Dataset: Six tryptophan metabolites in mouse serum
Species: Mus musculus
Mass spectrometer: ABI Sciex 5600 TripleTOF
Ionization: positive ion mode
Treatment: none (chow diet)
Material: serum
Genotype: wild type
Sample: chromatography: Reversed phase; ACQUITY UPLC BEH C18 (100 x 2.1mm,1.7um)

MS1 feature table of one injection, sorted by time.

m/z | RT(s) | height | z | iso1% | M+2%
468.3433 | 992 | 5.1e3 | - | - | -
650.4376 | 995 | 2.1e4 | 1 | 39 | 8
672.4207 | 995 | 5.0e3 | 1 | 35 | -
355.2838 | 997 | 5.0e4 | 1 | 29 | -
377.2658 | 997 | 1.8e4 | 1 | 26 | -
337.2737 | 997 | 1.2e4 | - | - | -
263.2363 | 997 | 1.1e4 | 1 | 18 | -
766.5345 | 1002 | 3.3e3 | 1 | 22 | -
744.5520 | 1005 | 1.6e4 | 1 | 49 | 13
731.6039 | 1005 | 1.4e4 | 1 | 49 | 26
367.1885 | 1005 | 1.2e4 | 1 | 23 | 41
770.5675 | 1005 | 7.3e3 | 1 | 48 | -
754.5359 | 1005 | 6.1e3 | 1 | 64 | -
772.5507 | 1005 | 3.4e3 | - | - | -
443.3339 | 1008 | 6.0e3 | 1 | 31 | -
766.5693 | 1008 | 5.6e3 | 1 | 46 | 26
706.4632 | 1008 | 3.8e3 | - | - | -
487.3595 | 1008 | 3.6e3 | - | - | -
399.3072 | 1008 | 3.6e3 | 1 | 26 | -
822.5498 | 1008 | 3.2e3 | - | - | -
680.4830 | 1013 | 2.6e3 | - | - | -
793.5882 | 1013 | 2.5e3 | - | - | -
622.4061 | 1015 | 5.1e3 | 1 | 52 | 16
538.3854 | 1018 | 6.0e4 | 1 | 30 | 6
790.5568 | 1023 | 1.4e4 | 1 | 42 | -
329.2471 | 1026 | 2.0e5 | 1 | 30 | 3
792.5788 | 1026 | 4.9e3 | - | - | -
385.1663 | 1028 | 9.4e3 | 1 | 28 | 50
311.2367 | 1028 | 9.4e3 | - | - | -
305.2466 | 1028 | 3.6e3 | - | - | -
812.5372 | 1028 | 3.2e3 | 1 | 68 | -
383.1657 | 1028 | 3.1e3 | - | - | -
826.5346 | 1028 | 2.9e3 | - | - | -
846.5454 | 1031 | 3.8e3 | - | - | -
787.6034 | 1031 | 3.5e3 | - | - | -
756.5522 | 1033 | 2.0e5 | 1 | 46 | 12
805.6164 | 1033 | 3.1e3 | - | - | -
827.5365 | 1033 | 2.6e3 | - | - | -
701.5567 | 1036 | 4.7e4 | 1 | 44 | 23
255.2314 | 1036 | 2.9e4 | 1 | 16 | -
831.5695 | 1036 | 2.0e4 | - | - | -
237.2203 | 1036 | 1.9e4 | 1 | 16 | -
352.1777 | 1036 | 7.7e3 | 1 | 24 | 45
818.5728 | 1036 | 5.0e3 | - | - | -
219.2096 | 1036 | 2.9e3 | - | - | -
580.4319 | 1044 | 9.2e3 | 1 | 37 | -
694.4618 | 1044 | 4.1e3 | 1 | 52 | -
723.5391 | 1044 | 3.3e3 | 1 | 53 | -
531.2706 | 1046 | 3.3e3 | - | - | -
576.3303 | 1049 | 5.0e3 | 1 | 61 | -
819.5743 | 1049 | 3.5e3 | 1 | 38 | 26
848.5438 | 1049 | 2.6e3 | - | - | -
892.5839 | 1052 | 2.4e3 | - | - | -
792.5840 | 1054 | 3.9e3 | - | - | -
804.0229 | 1054 | 3.1e3 | - | - | -
952.5665 | 1054 | 2.3e3 | - | - | -
733.5882 | 1057 | 4.9e3 | 1 | 26 | -
788.6060 | 1057 | 2.8e3 | - | - | -
951.5590 | 1057 | 2.3e3 | - | - | -
305.2472 | 1059 | 7.3e4 | 1 | 24 | -
287.2369 | 1059 | 7.5e3 | - | - | -
361.1662 | 1059 | 6.1e3 | - | - | -
363.1630 | 1059 | 3.1e3 | - | - | -
445.3668 | 1062 | 3.7e3 | - | - | -
906.5673 | 1062 | 2.7e3 | - | - | -
354.3355 | 1067 | 2.3e3 | - | - | -
848.5590 | 1070 | 2.6e3 | - | - | -
478.3280 | 1072 | 2.5e3 | - | - | -
637.3033 | 1075 | 3.6e3 | - | - | -
606.4473 | 1080 | 5.6e3 | 1 | 36 | -
877.5516 | 1080 | 3.3e3 | - | - | -
774.5649 | 1080 | 3.1e3 | - | - | -
745.5685 | 1080 | 2.7e3 | - | - | -
844.5258 | 1080 | 2.6e3 | - | - | -
806.5680 | 1083 | 1.4e6 | - | - | -
828.5497 | 1083 | 2.4e5 | 1 | 56 | 22
369.3512 | 1083 | 1.2e5 | 1 | 30 | 5
832.5821 | 1083 | 9.8e4 | 1 | 54 | 13
281.2474 | 1083 | 9.0e4 | 1 | 18 | 3
804.5496 | 1083 | 4.5e4 | 1 | 52 | -
263.2368 | 1083 | 4.1e4 | 1 | 24 | -
778.5344 | 1083 | 2.9e4 | 1 | 52 | -
854.5652 | 1083 | 2.7e4 | 1 | 60 | 28
337.1670 | 1083 | 2.0e4 | 1 | 26 | 50
814.8016 | 1083 | 1.0e4 | 1 | 58 | -
732.5515 | 1083 | 1.0e4 | 1 | 41 | -
802.5301 | 1083 | 6.7e3 | 1 | 49 | -
245.2261 | 1083 | 6.3e3 | 1 | 27 | -
820.5389 | 1083 | 4.9e3 | - | - | -
822.5483 | 1083 | 4.1e3 | - | - | -
788.5221 | 1083 | 4.0e3 | - | - | -
614.3977 | 1083 | 3.9e3 | - | - | -
826.5361 | 1083 | 3.8e3 | - | - | -
335.1658 | 1083 | 3.5e3 | - | - | -
836.5310 | 1083 | 3.4e3 | - | - | -
876.5478 | 1083 | 3.1e3 | - | - | -
836.9000 | 1083 | 3.0e3 | - | - | -
800.5771 | 1083 | 2.7e3 | 1 | 69 | -
826.0453 | 1083 | 2.5e3 | - | - | -
807.5716 | 1085 | 1.7e6 | 1 | 12 | 2
